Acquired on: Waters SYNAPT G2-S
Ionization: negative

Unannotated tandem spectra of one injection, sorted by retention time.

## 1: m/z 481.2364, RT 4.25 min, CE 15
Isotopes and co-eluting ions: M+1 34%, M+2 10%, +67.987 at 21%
{180.0409, 19%}
{181.0518, 15%}
{182.0602, 14%}
{201.0933, 18%}
{209.0774, 100%}
{213.0185, 15%}
{233.1155, 15%}
{233.8836, 13%}
{235.0946, 51%}
{249.1107, 15%}
{277.0641, 33%}
{309.1253, 15%}
{309.1350, 14%}
{481.2386, 76%}

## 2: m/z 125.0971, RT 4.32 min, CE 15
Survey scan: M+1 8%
{123.0833, 100%}

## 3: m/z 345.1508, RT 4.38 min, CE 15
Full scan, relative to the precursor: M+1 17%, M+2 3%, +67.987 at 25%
{150.0777, 13%}
{162.9547, 27%}
{194.0600, 18%}
{205.0874, 19%}
{213.0178, 20%}
{237.0676, 25%}
{272.9196, 13%}
{277.3274, 19%}
{279.0850, 16%}
{289.1666, 19%}
{301.1776, 20%}
{303.1952, 16%}
{304.1933, 22%}
{345.1504, 100%}

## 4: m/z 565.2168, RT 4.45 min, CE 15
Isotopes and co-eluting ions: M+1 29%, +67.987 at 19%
{107.0525, 69%}
{113.0285, 54%}
{130.9644, 100%}
{174.0517, 54%}
{257.1320, 75%}
{258.9391, 86%}
{319.1867, 94%}
{321.2046, 58%}
{333.4131, 97%}
{357.0170, 56%}
{370.0670, 58%}
{370.1270, 73%}
{387.0643, 63%}
{500.9962, 63%}

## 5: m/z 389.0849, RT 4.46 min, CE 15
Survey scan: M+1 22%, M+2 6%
{98.9569, 36%}
{131.0354, 39%}
{165.0193, 31%}
{167.0342, 29%}
{180.0403, 43%}
{186.9309, 29%}
{195.0674, 35%}
{235.0951, 40%}
{250.1175, 81%}
{263.1212, 37%}
{265.1424, 60%}
{269.1471, 38%}
{287.2178, 31%}
{389.0846, 100%}

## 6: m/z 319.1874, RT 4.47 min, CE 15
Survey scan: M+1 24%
{116.0521, 9%}
{116.9283, 8%}
{123.0477, 12%}
{166.9260, 10%}
{201.0899, 8%}
{212.8355, 9%}
{227.1427, 7%}
{230.0905, 6%}
{240.1495, 9%}
{273.1774, 10%}
{274.1107, 7%}
{286.7914, 7%}
{310.9597, 12%}
{319.1874, 100%}

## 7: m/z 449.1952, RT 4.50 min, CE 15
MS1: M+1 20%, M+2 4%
{85.0291, 5%}
{115.0395, 6%}
{129.0547, 3%}
{139.1093, 4%}
{145.0511, 6%}
{175.1468, 4%}
{175.8116, 4%}
{193.0325, 5%}
{207.1381, 4%}
{255.1589, 5%}
{273.1684, 10%}
{281.9753, 4%}
{318.0557, 3%}
{449.1963, 100%}

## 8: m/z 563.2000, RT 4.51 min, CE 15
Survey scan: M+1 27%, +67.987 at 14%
{113.0240, 7%}
{175.0216, 2%}
{175.0256, 3%}
{269.1470, 1%}
{274.1878, 1%}
{275.1972, 2%}
{319.1873, 100%}
{320.1901, 24%}
{321.1943, 4%}
{387.1721, 8%}
{495.2159, 15%}
{496.2171, 5%}
{497.2215, 1%}
{563.1978, 12%}

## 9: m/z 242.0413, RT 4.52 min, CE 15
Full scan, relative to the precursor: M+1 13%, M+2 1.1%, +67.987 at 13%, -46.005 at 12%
{69.0338, 100%}
{83.0479, 46%}
{89.9394, 51%}
{96.9573, 65%}
{130.9628, 68%}
{153.8655, 66%}
{164.0686, 73%}
{164.1190, 88%}
{165.0951, 44%}
{199.1325, 51%}
{208.8644, 41%}
{222.8568, 71%}
{225.1111, 44%}
{226.1093, 59%}

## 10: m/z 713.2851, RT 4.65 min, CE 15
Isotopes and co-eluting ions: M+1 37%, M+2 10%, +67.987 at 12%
{116.9281, 53%}
{175.0982, 75%}
{179.9163, 53%}
{257.0338, 57%}
{298.0684, 97%}
{361.8453, 51%}
{405.0338, 55%}
{422.0441, 55%}
{443.0134, 88%}
{471.0845, 51%}
{507.2050, 64%}
{578.2008, 57%}
{696.1318, 73%}
{713.2806, 100%}

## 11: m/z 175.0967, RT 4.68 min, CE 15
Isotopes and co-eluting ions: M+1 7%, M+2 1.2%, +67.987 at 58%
{64.9774, 38%}
{72.8853, 100%}
{72.9939, 38%}
{85.0813, 73%}
{91.1271, 48%}
{99.9918, 38%}
{102.0268, 93%}
{102.9718, 90%}
{107.8866, 73%}
{130.9618, 38%}
{156.9458, 78%}

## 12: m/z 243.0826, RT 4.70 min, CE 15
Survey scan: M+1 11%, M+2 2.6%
{78.9622, 28%}
{118.9669, 58%}
{131.0603, 22%}
{159.9977, 45%}
{165.1269, 51%}
{175.0956, 100%}
{176.0983, 29%}
{196.9083, 35%}
{199.1305, 26%}
{228.0588, 29%}

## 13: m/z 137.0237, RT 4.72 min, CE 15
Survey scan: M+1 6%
{87.0203, 100%}

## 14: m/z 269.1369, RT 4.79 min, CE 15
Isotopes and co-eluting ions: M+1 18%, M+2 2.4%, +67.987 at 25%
{110.0007, 8%}
{127.0494, 15%}
{135.0427, 33%}
{137.0997, 10%}
{137.9072, 13%}
{143.9863, 8%}
{149.0980, 25%}
{152.1162, 17%}
{163.0400, 100%}
{178.0627, 45%}
{193.0859, 32%}
{208.8676, 9%}
{257.1072, 14%}
{269.1369, 25%}

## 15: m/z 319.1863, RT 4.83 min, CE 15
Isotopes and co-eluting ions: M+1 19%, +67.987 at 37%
{117.9255, 2%}
{142.0944, 4%}
{159.1473, 3%}
{184.9028, 4%}
{189.0519, 3%}
{195.2320, 5%}
{204.9037, 3%}
{207.1363, 4%}
{234.1173, 4%}
{255.1705, 2%}
{273.1814, 8%}
{275.1979, 4%}
{286.7837, 2%}
{319.1875, 100%}

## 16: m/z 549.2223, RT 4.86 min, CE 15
{99.0086, 3%}
{113.0240, 10%}
{244.9265, 4%}
{327.1380, 4%}
{345.1509, 100%}
{346.1519, 16%}
{367.1323, 10%}
{400.0828, 7%}
{413.1296, 22%}
{413.1384, 23%}
{414.1400, 8%}
{482.1156, 3%}
{549.2194, 4%}
{549.2297, 3%}

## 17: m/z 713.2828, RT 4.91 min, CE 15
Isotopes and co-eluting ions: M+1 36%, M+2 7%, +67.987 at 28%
{206.0805, 59%}
{345.1513, 89%}
{351.0480, 54%}
{397.7846, 59%}
{411.0642, 72%}
{427.1405, 80%}
{474.9968, 67%}
{512.0422, 63%}
{526.2513, 57%}
{546.1830, 59%}
{553.0013, 74%}
{579.7606, 50%}
{708.3312, 72%}
{713.2877, 100%}

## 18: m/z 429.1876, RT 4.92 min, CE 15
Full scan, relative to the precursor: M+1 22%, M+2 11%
{96.9621, 9%}
{113.0268, 4%}
{140.9845, 3%}
{142.9845, 4%}
{161.0777, 3%}
{187.0015, 4%}
{194.1262, 4%}
{219.9801, 6%}
{345.1503, 7%}
{361.1753, 5%}
{363.1768, 2%}
{367.0174, 4%}
{385.1669, 5%}
{429.1876, 100%}

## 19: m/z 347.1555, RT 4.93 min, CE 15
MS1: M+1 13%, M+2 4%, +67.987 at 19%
{124.0062, 46%}
{154.9143, 83%}
{156.1019, 43%}
{185.0221, 86%}
{193.1378, 80%}
{200.0836, 100%}
{214.8577, 49%}
{220.8171, 69%}
{254.0593, 80%}
{267.1689, 54%}
{281.1826, 46%}
{286.8396, 54%}
{347.1514, 74%}
{347.1605, 60%}

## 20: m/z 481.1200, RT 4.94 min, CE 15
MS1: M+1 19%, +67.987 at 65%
{66.0346, 67%}
{196.9756, 43%}
{210.9044, 49%}
{224.9171, 39%}
{237.0737, 41%}
{272.0612, 43%}
{287.0665, 97%}
{345.1486, 100%}
{346.1542, 72%}
{348.1731, 48%}
{362.1846, 64%}
{405.2390, 36%}
{413.1292, 58%}
{437.2570, 46%}

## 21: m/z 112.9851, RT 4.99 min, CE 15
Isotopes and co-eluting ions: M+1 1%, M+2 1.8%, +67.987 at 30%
{99.9244, 100%}

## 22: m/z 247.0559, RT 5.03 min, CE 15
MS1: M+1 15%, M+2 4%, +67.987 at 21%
{93.0346, 58%}
{96.9608, 54%}
{107.0483, 34%}
{113.0361, 45%}
{129.0557, 51%}
{175.0379, 100%}
{176.0382, 25%}
{177.0945, 44%}
{193.0481, 31%}
{203.0705, 25%}
{207.0105, 41%}
{227.8545, 27%}
{229.0839, 32%}

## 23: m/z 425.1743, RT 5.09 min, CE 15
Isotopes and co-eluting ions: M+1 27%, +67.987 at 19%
{121.0670, 3%}
{136.0501, 2%}
{149.0605, 17%}
{150.0665, 2%}
{151.0748, 3%}
{204.1152, 6%}
{218.1285, 17%}
{219.1364, 100%}
{220.1410, 13%}
{246.8667, 2%}
{250.8416, 2%}
{263.1252, 34%}
{264.1292, 9%}
{425.1726, 16%}

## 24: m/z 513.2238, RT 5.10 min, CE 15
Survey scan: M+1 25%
{65.0319, 9%}
{113.0241, 13%}
{150.0671, 23%}
{174.9543, 16%}
{175.0210, 10%}
{179.1055, 32%}
{293.1470, 13%}
{336.1772, 10%}
{337.1931, 29%}
{337.1996, 31%}
{381.1301, 9%}
{387.4337, 11%}
{399.1294, 15%}
{513.2227, 100%}

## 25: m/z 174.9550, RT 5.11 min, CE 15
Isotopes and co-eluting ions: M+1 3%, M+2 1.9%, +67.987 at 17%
{130.9670, 100%}

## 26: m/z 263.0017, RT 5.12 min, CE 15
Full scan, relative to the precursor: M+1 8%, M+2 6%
{78.9824, 3%}
{131.0852, 5%}
{134.0356, 16%}
{135.0441, 100%}
{136.0472, 5%}
{136.1009, 3%}
{147.8913, 7%}
{148.0854, 5%}
{165.0497, 7%}
{165.0553, 6%}
{167.0709, 3%}
{194.0899, 5%}
{225.0190, 6%}
{263.0010, 14%}

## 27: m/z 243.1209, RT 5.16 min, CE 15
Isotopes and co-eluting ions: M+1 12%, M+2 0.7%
{86.9765, 7%}
{125.0614, 11%}
{143.0737, 7%}
{154.9143, 13%}
{158.0730, 8%}
{165.0915, 50%}
{171.1056, 9%}
{174.9535, 10%}
{178.0618, 7%}
{181.1189, 7%}
{183.1014, 6%}
{199.1340, 100%}

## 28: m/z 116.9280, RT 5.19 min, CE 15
{99.9263, 100%}
{100.9244, 27%}

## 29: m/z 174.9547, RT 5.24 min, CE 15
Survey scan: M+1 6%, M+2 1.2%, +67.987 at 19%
{86.9773, 65%}
{100.9256, 100%}
{118.9657, 29%}
{127.9036, 77%}
{146.9600, 50%}

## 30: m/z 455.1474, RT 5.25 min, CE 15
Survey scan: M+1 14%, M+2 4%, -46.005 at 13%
{113.0242, 100%}
{206.8978, 49%}
{211.1357, 38%}
{235.1297, 41%}
{245.1843, 45%}
{255.1651, 52%}
{274.8749, 29%}
{279.1192, 81%}
{295.1371, 27%}
{304.9118, 59%}
{322.8028, 29%}
{349.8244, 31%}
{376.2133, 29%}
{387.1592, 80%}
